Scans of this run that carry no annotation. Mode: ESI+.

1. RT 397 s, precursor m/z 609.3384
Mass = 207.0639; 336.1248; 351.1690; 607.3177; 609.3396
Abund = 6; 5; 5; 9; 100

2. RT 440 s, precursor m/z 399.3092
Mass = 115.9605; 339.2188; 379.3124; 399.3083
Abund = 9; 5; 13; 100

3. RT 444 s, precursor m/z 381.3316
Mass = 97.0282; 111.0373; 113.0166; 121.0990; 123.0466; 129.0468; 145.0422; 347.2932; 363.3224; 365.3006; 381.3279
Abund = 6; 11; 6; 6; 5; 23; 21; 5; 12; 7; 100

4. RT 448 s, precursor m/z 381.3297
Mass = 111.0413; 113.0156; 121.0587; 123.0798; 129.0478; 130.0479; 131.0263; 145.0421; 253.1024; 347.2805; 363.3164; 365.3010; 381.3306
Abund = 13; 8; 8; 5; 16; 5; 6; 11; 5; 10; 14; 16; 100

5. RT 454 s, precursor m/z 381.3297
Mass = 90.9746; 111.0361; 113.0152; 121.0659; 127.0315; 129.0463; 145.0422; 146.0361; 195.0947; 347.2905; 363.3195; 364.3267; 365.2980; 381.3297
Abund = 5; 16; 7; 5; 11; 33; 20; 5; 7; 15; 12; 8; 9; 100

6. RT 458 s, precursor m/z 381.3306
Mass = 111.0373; 127.0319; 129.0476; 131.0430; 145.0410; 157.0188; 193.0829; 223.0914; 347.2868; 361.2995; 363.3193; 364.3202; 365.2997; 381.3306
Abund = 16; 8; 22; 4; 8; 4; 5; 4; 4; 4; 13; 4; 4; 100

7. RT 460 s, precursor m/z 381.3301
Mass = 95.0848; 111.0374; 123.0414; 129.0455; 145.0421; 267.1148; 283.1066; 325.2250; 343.2244; 363.3201; 364.3225; 366.3011; 367.2997; 381.3287
Abund = 5; 5; 4; 12; 27; 4; 4; 4; 4; 14; 5; 4; 4; 100

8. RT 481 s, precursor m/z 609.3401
Mass = 132.9840; 200.9525; 237.1101; 607.3258; 609.3398
Abund = 3; 8; 3; 8; 100

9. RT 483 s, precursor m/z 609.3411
Mass = 90.9728; 158.9688; 181.0843; 200.9504; 208.8917; 209.0848; 253.1401; 262.9198; 367.1735; 607.3221; 609.3413
Abund = 2; 2; 3; 5; 2; 2; 3; 3; 3; 4; 100

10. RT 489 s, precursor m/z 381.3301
Mass = 109.1002; 111.0372; 127.0325; 129.0478; 145.0419; 146.0420; 163.0768; 181.0829; 346.2793; 363.3211; 364.3249; 365.3002; 381.3296
Abund = 4; 22; 9; 27; 16; 4; 5; 3; 3; 20; 8; 11; 100

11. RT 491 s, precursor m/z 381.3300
Mass = 111.0369; 113.0162; 121.1000; 127.0324; 129.0467; 131.0255; 145.0428; 146.0446; 179.0672; 209.0816; 239.1178; 323.1492; 363.3171; 364.3251; 365.2949; 365.3247; 381.3297
Abund = 11; 5; 4; 6; 15; 4; 15; 4; 3; 3; 3; 4; 18; 8; 7; 4; 100

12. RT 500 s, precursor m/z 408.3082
Mass = 81.0195; 94.0258; 136.0740; 137.0792; 150.0891; 164.1030; 165.1117; 178.1186; 192.1351; 206.1499; 221.1761; 222.1844; 248.1627; 250.1767; 251.1777; 266.1735; 267.1751
Abund = 12; 35; 11; 6; 28; 25; 5; 41; 18; 22; 7; 5; 13; 100; 16; 31; 5

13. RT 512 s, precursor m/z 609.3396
Mass = 158.9659; 197.0764; 200.9495; 280.9011; 607.3257; 609.3407
Abund = 3; 3; 11; 2; 6; 100

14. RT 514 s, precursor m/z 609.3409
Mass = 149.1349; 200.9500; 217.1238; 253.1057; 351.0495; 607.3257; 609.3391
Abund = 2; 11; 2; 2; 2; 10; 100

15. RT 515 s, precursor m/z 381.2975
Mass = 97.1006; 109.1008; 127.0318; 129.0471; 145.0425; 149.0126; 181.0853; 197.0797; 338.3393; 363.3224
Abund = 32; 63; 28; 100; 56; 28; 27; 27; 29; 35

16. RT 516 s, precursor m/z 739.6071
Mass = 184.0727; 185.0753; 186.0786; 226.9542; 336.9258; 369.1947; 381.2975; 382.3000; 383.3039; 437.1981; 507.4182; 737.6240
Abund = 15; 5; 4; 3; 2; 2; 100; 22; 3; 2; 3; 2

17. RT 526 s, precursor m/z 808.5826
Mass = 125.0012; 146.9818; 158.9641; 184.0728; 185.0753; 200.9499; 216.9256; 223.0966; 226.9525; 255.1136; 404.9226; 410.8618; 603.5356; 625.5202; 626.5353; 749.5106; 750.5075; 808.5878
Abund = 3; 9; 7; 100; 7; 4; 8; 4; 6; 3; 4; 3; 3; 16; 3; 15; 4; 18

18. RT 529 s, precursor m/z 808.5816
Mass = 80.9483; 86.0969; 146.9798; 158.9633; 184.0730; 200.9534; 216.9246; 226.9515; 336.9242; 400.8186; 603.5327; 625.5114; 626.5191; 747.5173; 749.5135; 750.5101; 806.5658; 808.5817
Abund = 4; 3; 22; 5; 100; 5; 5; 14; 5; 4; 15; 17; 6; 3; 21; 10; 3; 29

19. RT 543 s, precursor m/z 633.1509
Mass = 90.9755; 107.9660; 158.9648; 195.0991; 197.0773; 216.9240; 223.0629; 226.8791; 226.9508; 300.0710; 355.0676; 361.0287; 633.1518
Abund = 2; 1; 5; 2; 2; 2; 1; 1; 13; 1; 1; 1; 100

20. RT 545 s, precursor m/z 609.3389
Mass = 128.9562; 158.9647; 181.0841; 184.8920; 197.0793; 200.9519; 226.9482; 336.9306; 355.0704; 367.1848; 607.3223; 607.3954; 609.3397
Abund = 1; 1; 2; 1; 1; 14; 1; 2; 2; 1; 8; 1; 100

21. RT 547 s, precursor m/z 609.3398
Mass = 123.0415; 158.9622; 200.9522; 216.9198; 226.9537; 237.1131; 270.8628; 336.9233; 607.3253; 609.3399
Abund = 1; 3; 18; 1; 2; 1; 1; 1; 7; 100

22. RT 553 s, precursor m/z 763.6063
Mass = 90.9764; 124.9984; 184.0729; 185.0755; 216.9210; 226.9511; 360.3222; 393.2974; 394.3025; 395.3006; 601.4864; 760.5837; 761.5891
Abund = 4; 2; 74; 6; 2; 4; 13; 100; 22; 3; 3; 7; 3

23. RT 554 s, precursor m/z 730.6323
Mass = 184.0731; 393.2974; 394.3013; 395.3051
Abund = 13; 100; 21; 4

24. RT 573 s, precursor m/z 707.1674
Mass = 123.0427; 158.9633; 200.9527; 205.0418; 216.9222; 221.1168; 226.9506; 232.8959; 252.8731; 300.9052; 310.9203; 355.0736; 357.0694; 362.9265; 368.8897; 705.4465; 707.1677
Abund = 1; 2; 5; 1; 1; 1; 4; 1; 1; 1; 1; 1; 1; 1; 1; 1; 100

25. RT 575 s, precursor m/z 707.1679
Mass = 90.9778; 123.0421; 158.9644; 174.9522; 183.0656; 200.9537; 216.9241; 226.9519; 228.9541; 253.1019; 293.1337; 310.9224; 336.9274; 368.8911; 446.9009; 705.3783; 705.4803; 707.1713
Abund = 10; 10; 13; 14; 8; 41; 15; 51; 6; 6; 6; 8; 10; 7; 6; 6; 7; 100

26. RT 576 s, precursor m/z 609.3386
Mass = 80.9500; 90.9768; 123.0424; 135.0038; 158.9629; 179.0629; 193.0839; 200.9517; 206.8922; 216.9215; 226.9500; 268.9464; 269.1325; 272.9713; 336.9263; 607.3228; 607.4168; 609.3409
Abund = 1; 1; 2; 1; 2; 1; 1; 30; 1; 1; 2; 1; 1; 1; 5; 8; 3; 100

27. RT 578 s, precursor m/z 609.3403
Mass = 132.9877; 158.9644; 184.8914; 200.9520; 201.9547; 209.0794; 216.9220; 226.9515; 237.1074; 251.1258; 252.8766; 267.1280; 283.2626; 336.9261; 607.3231; 607.4151; 607.4727; 609.3385
Abund = 1; 2; 1; 34; 1; 1; 2; 4; 1; 1; 1; 1; 1; 6; 6; 1; 1; 100

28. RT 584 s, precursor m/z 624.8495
Mass = 158.9635; 200.9523; 216.9233; 218.9212; 226.9506; 393.9742; 415.9725; 455.9843; 475.9942; 477.9886; 540.0046; 558.0201; 622.0287; 623.0337
Abund = 5; 4; 6; 3; 9; 3; 3; 3; 4; 4; 11; 4; 100; 16

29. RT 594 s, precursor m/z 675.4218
Mass = 90.9761; 132.9865; 158.9642; 200.9525; 216.9226; 218.9205; 226.9522; 264.8533; 268.9542; 336.9260; 338.3425; 342.8669; 378.9091; 404.9172; 509.4215; 672.5114; 672.6442; 675.4241
Abund = 2; 3; 8; 52; 12; 4; 15; 3; 2; 13; 3; 2; 2; 3; 2; 4; 2; 100

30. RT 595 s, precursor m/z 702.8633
Mass = 90.9772; 137.0552; 158.9639; 200.9513; 216.9249; 221.1155; 226.9518; 231.0607; 232.9149; 237.1119; 294.9377; 362.9269; 430.9131; 587.4649; 641.5451; 699.5559; 700.5488; 701.3265
Abund = 6; 3; 24; 4; 8; 3; 100; 3; 3; 5; 5; 17; 3; 3; 3; 3; 4; 3

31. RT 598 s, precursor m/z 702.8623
Mass = 90.9766; 123.0392; 158.9629; 197.0785; 200.9497; 216.9227; 218.9168; 226.9515; 227.9541; 230.0073; 251.1284; 294.9445; 295.1559; 362.9246; 430.9117; 699.3395; 699.5755; 700.4744
Abund = 6; 5; 29; 3; 10; 12; 4; 100; 3; 3; 3; 7; 3; 11; 6; 3; 4; 3

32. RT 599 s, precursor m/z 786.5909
Mass = 147.0021; 158.9648; 174.9525; 184.0732; 185.0759; 200.9517; 216.9223; 226.9507; 237.1112; 310.9287; 378.9160; 446.9006; 514.8866; 783.1923; 783.6216; 783.6650; 784.1872; 786.5829
Abund = 2; 3; 5; 100; 7; 10; 8; 8; 3; 6; 8; 3; 2; 8; 3; 3; 7; 47

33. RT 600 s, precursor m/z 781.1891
Mass = 146.9827; 158.9632; 181.0807; 184.0731; 200.9522; 216.9227; 218.9199; 226.9518; 354.9068; 355.0680; 357.0639; 358.0687; 577.5221; 599.5004; 723.4962; 777.6855; 779.6079; 781.1882
Abund = 3; 2; 1; 9; 2; 4; 1; 4; 1; 2; 1; 1; 1; 3; 1; 1; 1; 100

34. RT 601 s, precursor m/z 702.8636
Mass = 90.9765; 123.0399; 158.9635; 193.0853; 197.0800; 216.9224; 226.9518; 294.9412; 362.9256; 430.9161; 497.2847; 645.3643; 646.3740; 671.3835; 672.3884; 689.4041; 699.5537; 700.9457
Abund = 5; 4; 22; 5; 4; 10; 100; 4; 6; 7; 4; 5; 4; 24; 7; 8; 4; 3

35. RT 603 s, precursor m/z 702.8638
Mass = 90.9771; 123.0410; 158.9629; 181.0869; 195.1000; 200.9535; 216.9217; 223.0908; 226.9507; 294.9389; 362.9260; 367.1693; 368.8804; 430.9156; 669.9621; 671.3869; 699.4800; 699.5413
Abund = 6; 3; 14; 3; 3; 6; 9; 3; 100; 3; 13; 3; 3; 4; 3; 4; 3; 2

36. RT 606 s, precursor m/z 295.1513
Mass = 90.9771; 123.0426; 158.9642; 179.0662; 221.1160; 226.9497; 235.1295; 237.1097; 293.1333
Abund = 100; 11; 39; 16; 5; 8; 11; 20; 10

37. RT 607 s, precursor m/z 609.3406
Mass = 90.9746; 132.9871; 158.9625; 181.0824; 193.0799; 195.0990; 197.0794; 200.9519; 201.9550; 206.8910; 209.0810; 216.9202; 218.9192; 226.9512; 268.9541; 336.9270; 607.3229; 609.3395
Abund = 2; 2; 3; 2; 1; 1; 1; 35; 2; 1; 1; 4; 4; 4; 2; 5; 10; 100

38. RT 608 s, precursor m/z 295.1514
Mass = 90.9761; 158.9638; 179.0688; 181.0828; 193.0854; 221.1166; 226.9482; 235.0938; 235.1273; 237.1092; 293.1371; 295.1473
Abund = 100; 43; 13; 5; 5; 5; 9; 8; 7; 18; 10; 8

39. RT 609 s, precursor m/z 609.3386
Mass = 123.0411; 132.9866; 137.0559; 158.9635; 200.9515; 208.8890; 209.0773; 216.9212; 218.9176; 226.9488; 237.1103; 268.9384; 277.1421; 329.1623; 336.9275; 607.3215; 607.4011; 609.3394
Abund = 1; 2; 1; 2; 28; 1; 1; 1; 1; 4; 1; 1; 1; 1; 4; 7; 2; 100

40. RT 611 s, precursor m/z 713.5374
Mass = 90.9753; 123.0386; 158.9636; 165.0521; 200.9543; 206.8944; 211.0945; 216.9223; 218.9160; 226.9512; 238.9912; 253.1390; 342.8676; 603.4849; 710.6143; 711.3972; 711.5968; 713.5367
Abund = 2; 2; 3; 2; 5; 2; 2; 6; 3; 6; 2; 2; 2; 2; 2; 2; 3; 100

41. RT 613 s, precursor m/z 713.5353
Mass = 90.9761; 158.9643; 175.0370; 181.0844; 195.0968; 200.9517; 206.8945; 216.9219; 218.9211; 223.0929; 226.9504; 253.1050; 277.1366; 309.1313; 711.3870; 711.5111; 711.5897; 713.5373
Abund = 2; 6; 1; 1; 2; 2; 2; 6; 3; 2; 5; 2; 1; 1; 2; 3; 3; 100

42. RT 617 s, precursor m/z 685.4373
Mass = 90.9764; 123.0395; 158.9630; 175.0370; 181.0825; 183.0650; 200.9530; 208.8898; 216.9227; 218.9188; 226.9524; 237.1092; 311.1472; 342.8677; 352.8970; 410.8604; 683.4420; 685.4359
Abund = 5; 3; 11; 3; 5; 3; 7; 3; 39; 13; 34; 3; 3; 4; 5; 3; 4; 100

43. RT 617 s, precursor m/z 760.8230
Mass = 137.0564; 158.9651; 184.0736; 197.0081; 200.9512; 216.9228; 218.9214; 226.9508; 227.9530; 229.0016; 352.8994; 362.9256; 420.8836; 430.9149; 433.2981; 601.4865; 602.4947; 758.5649
Abund = 5; 16; 16; 5; 14; 43; 13; 100; 5; 6; 21; 11; 9; 8; 9; 22; 7; 8

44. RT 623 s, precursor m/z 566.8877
Mass = 90.9751; 123.0396; 132.9897; 137.0592; 158.9625; 181.0824; 193.0808; 200.9503; 223.0976; 226.9511; 227.9532; 282.2818; 284.2938; 295.1522; 311.2958; 312.3221; 564.6536; 565.2836
Abund = 18; 6; 5; 6; 58; 5; 6; 5; 5; 100; 5; 5; 14; 5; 14; 4; 8; 5

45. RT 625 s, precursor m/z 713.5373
Mass = 90.9764; 123.0423; 158.9623; 163.0736; 197.0792; 200.9527; 216.9228; 218.9191; 226.9505; 237.1085; 267.1252; 271.1667; 437.1850; 702.4029; 710.6033; 711.5810; 711.6143; 713.5367
Abund = 1; 2; 3; 1; 1; 2; 3; 1; 2; 1; 1; 1; 1; 1; 1; 1; 1; 100

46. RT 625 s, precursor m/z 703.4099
Mass = 90.9773; 158.9640; 216.9209; 226.9512; 362.9258; 483.2294; 484.2331; 631.3080; 645.3666; 646.3715; 647.3629; 671.3843; 672.3870; 673.3918; 685.4014; 686.4035; 701.4284; 703.4104
Abund = 4; 8; 7; 41; 7; 11; 4; 3; 13; 5; 5; 100; 58; 11; 10; 6; 6; 42

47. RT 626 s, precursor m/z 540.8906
Mass = 90.9770; 123.0413; 137.0583; 158.9650; 181.0821; 200.9518; 218.9207; 226.9477; 237.1091; 256.2633; 257.2695; 283.2616; 284.2647; 284.2961; 311.2944; 312.2985; 537.6198; 538.6224
Abund = 9; 11; 8; 16; 13; 88; 9; 16; 8; 100; 17; 34; 8; 32; 75; 12; 23; 8

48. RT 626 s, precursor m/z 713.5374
Mass = 123.0409; 132.9837; 158.9634; 177.0873; 200.9534; 206.8964; 216.9201; 218.9180; 226.9524; 237.1076; 295.1517; 311.1498; 325.1638; 693.6041; 710.6006; 711.4108; 711.5869; 713.5364
Abund = 1; 1; 2; 1; 1; 1; 2; 1; 2; 1; 1; 1; 1; 1; 1; 1; 2; 100

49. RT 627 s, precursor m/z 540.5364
Mass = 123.0415; 132.9869; 135.0023; 158.9632; 200.9518; 226.9537; 256.2630; 257.2673; 274.2759; 283.2651; 284.2953; 311.2946; 312.2959; 336.9290; 537.2587; 537.6180; 538.6201; 540.5350
Abund = 13; 7; 6; 16; 79; 9; 71; 17; 13; 26; 21; 70; 13; 7; 6; 16; 8; 100

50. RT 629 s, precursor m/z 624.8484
Mass = 90.9752; 123.0409; 158.9632; 200.9534; 216.9216; 218.9211; 223.0919; 226.9505; 352.8972; 413.9769; 477.9897; 540.0077; 541.0153; 621.4128; 622.0287; 622.6165; 623.0331; 623.3176
Abund = 4; 7; 20; 6; 34; 6; 5; 43; 5; 3; 5; 14; 3; 3; 100; 3; 19; 6

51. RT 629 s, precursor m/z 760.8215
Mass = 90.9766; 137.0577; 158.9625; 184.0748; 200.9500; 216.9218; 218.9191; 226.9516; 284.9135; 294.9338; 352.8985; 362.9233; 420.8820; 433.3020; 601.4869; 602.4821; 675.5999; 758.5513
Abund = 8; 6; 14; 9; 8; 33; 14; 100; 6; 7; 27; 15; 14; 10; 19; 8; 7; 8

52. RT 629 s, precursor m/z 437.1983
Mass = 80.9491; 123.0421; 132.9855; 137.0561; 162.9978; 175.0330; 179.0663; 193.0848; 209.0779; 237.1096; 251.0859; 267.1218; 277.1347; 377.2706; 435.1827; 435.2209; 435.3065; 437.1928
Abund = 7; 12; 8; 10; 10; 11; 9; 13; 8; 9; 10; 8; 7; 6; 7; 8; 8; 100

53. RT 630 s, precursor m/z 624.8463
Mass = 90.9752; 123.0421; 137.0588; 158.9643; 200.9539; 209.0789; 216.9225; 218.9221; 226.9511; 237.1094; 295.1453; 352.8976; 393.9719; 455.9872; 477.9887; 540.0058; 622.0279; 623.0273
Abund = 8; 4; 4; 21; 4; 3; 28; 7; 40; 4; 3; 4; 3; 3; 6; 12; 100; 15

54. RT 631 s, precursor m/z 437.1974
Mass = 123.0407; 158.9685; 162.9963; 175.0314; 179.0677; 181.0823; 183.0634; 193.0827; 197.0752; 209.0783; 237.1091; 249.1087; 251.0867; 265.0995; 267.1173; 435.2317; 435.2697; 437.1926
Abund = 15; 9; 11; 8; 8; 8; 10; 9; 6; 17; 11; 9; 7; 7; 8; 8; 7; 100

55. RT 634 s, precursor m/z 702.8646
Mass = 90.9764; 123.0399; 132.9856; 158.9634; 181.0818; 195.0992; 209.0802; 226.9517; 227.9529; 253.1092; 294.9377; 362.9253; 671.3903; 672.3880; 699.5958; 700.4517; 700.5429; 700.6228
Abund = 7; 6; 3; 23; 4; 5; 4; 100; 4; 3; 6; 12; 8; 5; 4; 3; 4; 3

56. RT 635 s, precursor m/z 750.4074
Mass = 216.9228; 226.9511; 709.3807; 710.3831; 711.3802; 712.3816; 713.3885
Abund = 3; 6; 100; 48; 54; 18; 3

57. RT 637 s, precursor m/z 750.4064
Mass = 216.9217; 226.9505; 693.3468; 709.3795; 710.3840; 711.3812; 712.3821; 713.3885
Abund = 4; 4; 2; 100; 47; 50; 19; 3

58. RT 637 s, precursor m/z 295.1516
Mass = 90.9766; 123.0393; 158.9634; 163.0734; 179.0674; 179.1042; 221.1105; 226.9492; 227.1241; 235.0911; 235.1244; 237.1086; 239.0848; 293.1353; 295.1487
Abund = 100; 4; 37; 6; 10; 5; 6; 7; 5; 7; 10; 33; 4; 13; 15

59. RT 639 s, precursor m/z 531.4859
Mass = 90.9768; 123.0407; 132.9871; 135.0025; 137.0567; 158.9658; 190.9233; 191.0288; 197.0760; 200.9524; 205.0472; 226.9554; 255.1222; 311.1444; 528.4340; 529.4081; 529.4474; 531.4873
Abund = 6; 10; 8; 6; 12; 6; 12; 6; 6; 57; 7; 9; 7; 7; 6; 10; 9; 100

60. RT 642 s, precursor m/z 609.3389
Mass = 90.9788; 123.0410; 132.9843; 158.9632; 181.0827; 197.0789; 200.9510; 201.9561; 203.0264; 209.0761; 216.9238; 218.9185; 226.9510; 237.1082; 336.9230; 607.3226; 607.4097; 609.3399
Abund = 2; 2; 1; 4; 2; 2; 25; 2; 1; 2; 2; 1; 3; 2; 3; 11; 2; 100

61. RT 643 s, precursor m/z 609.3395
Mass = 90.9771; 123.0413; 132.9868; 135.0042; 137.0569; 158.9630; 163.0719; 181.0829; 200.9520; 201.9551; 216.9242; 226.9499; 237.1147; 336.9260; 607.3278; 607.4025; 607.5106; 609.3406
Abund = 3; 2; 2; 3; 2; 3; 2; 2; 38; 2; 4; 4; 2; 6; 8; 2; 3; 100

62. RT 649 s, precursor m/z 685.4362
Mass = 90.9771; 123.0399; 137.0560; 150.9975; 158.9636; 195.0998; 197.0808; 200.9520; 206.8924; 216.9223; 218.9195; 226.9514; 295.1520; 311.1465; 683.3959; 683.5471; 683.6364; 685.4357
Abund = 2; 5; 2; 2; 6; 2; 2; 2; 2; 19; 8; 15; 2; 3; 2; 3; 7; 100

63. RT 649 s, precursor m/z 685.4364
Mass = 80.9477; 90.9782; 123.0414; 158.9643; 179.0683; 195.0983; 200.9526; 216.9217; 218.9189; 226.9510; 253.1057; 267.1163; 309.1266; 352.8944; 437.1939; 683.5351; 683.6248; 685.4365
Abund = 2; 3; 3; 10; 2; 3; 3; 21; 11; 17; 3; 3; 2; 3; 3; 3; 5; 100

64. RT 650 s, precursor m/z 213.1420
Mass = 91.0551; 95.0058; 102.0160; 111.0369; 115.0106; 129.0283; 129.0475; 131.0264; 133.0212; 145.0428; 147.0390; 148.9766; 162.9917; 164.9904; 172.9890; 195.1298; 199.1064; 213.1436
Abund = 18; 20; 12; 53; 18; 26; 100; 15; 22; 19; 57; 17; 52; 13; 17; 17; 11; 16

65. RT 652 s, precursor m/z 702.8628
Mass = 90.9761; 123.0398; 137.0541; 158.9631; 197.0773; 200.9526; 216.9239; 226.9510; 227.9532; 237.1088; 255.1196; 294.9367; 362.9261; 430.9138; 671.3779; 699.3505; 699.6252; 700.6263
Abund = 5; 4; 3; 24; 4; 5; 9; 100; 5; 4; 4; 10; 13; 5; 5; 4; 3; 5

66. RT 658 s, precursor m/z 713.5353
Mass = 123.0406; 132.9852; 137.0565; 158.9621; 181.0808; 195.0993; 200.9515; 209.0759; 216.9227; 218.9172; 226.9520; 269.1348; 289.2171; 710.6101; 710.6528; 711.3548; 711.6155; 713.5358
Abund = 1; 1; 1; 1; 1; 1; 1; 1; 1; 1; 3; 1; 1; 1; 1; 1; 1; 100

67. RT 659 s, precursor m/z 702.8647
Mass = 90.9758; 123.0404; 158.9630; 179.0654; 197.0735; 200.9503; 216.9209; 218.9223; 226.9511; 227.9535; 237.1110; 294.9387; 362.9248; 430.9219; 671.3852; 699.6196; 700.4811; 700.5514
Abund = 4; 6; 24; 4; 3; 3; 8; 3; 100; 3; 3; 6; 12; 4; 3; 3; 4; 4

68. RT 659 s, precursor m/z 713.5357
Mass = 80.9473; 90.9757; 103.0144; 123.0416; 132.9876; 158.9650; 181.0813; 195.1000; 216.9218; 218.9210; 226.9504; 311.1464; 379.3169; 669.4094; 670.4076; 711.3802; 711.6010; 713.5350
Abund = 1; 1; 1; 1; 1; 1; 1; 1; 2; 1; 3; 1; 1; 1; 1; 1; 2; 100

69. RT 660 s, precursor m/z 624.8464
Mass = 90.9763; 137.0553; 158.9632; 181.0811; 200.9516; 209.0769; 216.9210; 218.9183; 226.9514; 237.1118; 295.1500; 311.2899; 352.8954; 354.8907; 540.0024; 622.0278; 623.0289; 623.3174
Abund = 10; 4; 25; 5; 4; 3; 27; 13; 57; 3; 4; 3; 5; 3; 7; 100; 14; 5

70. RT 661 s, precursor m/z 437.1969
Mass = 90.9754; 123.0422; 158.9646; 162.9957; 163.0716; 169.0457; 175.0298; 179.0677; 181.0888; 193.0810; 209.0812; 221.1199; 235.1257; 237.1077; 265.1019; 267.1166; 435.2190; 437.1925
Abund = 9; 21; 9; 14; 9; 11; 12; 15; 8; 13; 19; 9; 9; 13; 8; 8; 13; 100

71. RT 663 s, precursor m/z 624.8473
Mass = 90.9765; 123.0416; 158.9627; 181.0833; 200.9521; 216.9229; 218.9201; 221.1181; 223.0935; 226.9516; 227.9570; 237.1080; 311.2995; 540.0092; 558.0117; 622.0291; 623.0328; 623.3285
Abund = 12; 5; 35; 5; 8; 52; 16; 5; 4; 74; 5; 7; 6; 13; 5; 100; 26; 6

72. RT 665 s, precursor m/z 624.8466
Mass = 80.9481; 90.9762; 123.0417; 158.9639; 200.9518; 216.9224; 218.9214; 226.9508; 253.1026; 352.8994; 353.9561; 393.9708; 477.9930; 540.0071; 622.0282; 622.6235; 623.0305; 623.3139
Abund = 4; 9; 3; 30; 11; 37; 8; 57; 4; 6; 4; 4; 7; 14; 100; 4; 18; 5

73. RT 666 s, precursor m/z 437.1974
Mass = 90.9767; 121.0600; 123.0419; 132.9857; 134.9983; 137.0560; 158.9604; 162.9983; 175.0332; 179.0679; 181.0822; 193.0822; 209.0787; 267.1237; 279.1166; 305.1366; 435.1969; 437.1938
Abund = 11; 12; 11; 14; 7; 12; 9; 11; 10; 11; 9; 18; 18; 10; 11; 7; 9; 100

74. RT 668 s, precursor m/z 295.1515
Mass = 90.9766; 158.9637; 179.0688; 180.0673; 181.0784; 195.1024; 207.1072; 221.1124; 226.9543; 235.0958; 235.1293; 237.1086; 254.2843; 265.0995; 293.1339; 293.1752; 295.1542
Abund = 100; 37; 14; 4; 5; 5; 4; 6; 10; 7; 4; 23; 4; 4; 9; 5; 12

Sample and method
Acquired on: maXis
Preparation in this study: Frozen tissue extracted with methanol-water (4:1); reverse phase C18 LC-MS/MS, positive electrospray, maXis II QTOF.
Method: C18 reverse phase, ESI positive, maXis II
Run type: pooled QC
Title: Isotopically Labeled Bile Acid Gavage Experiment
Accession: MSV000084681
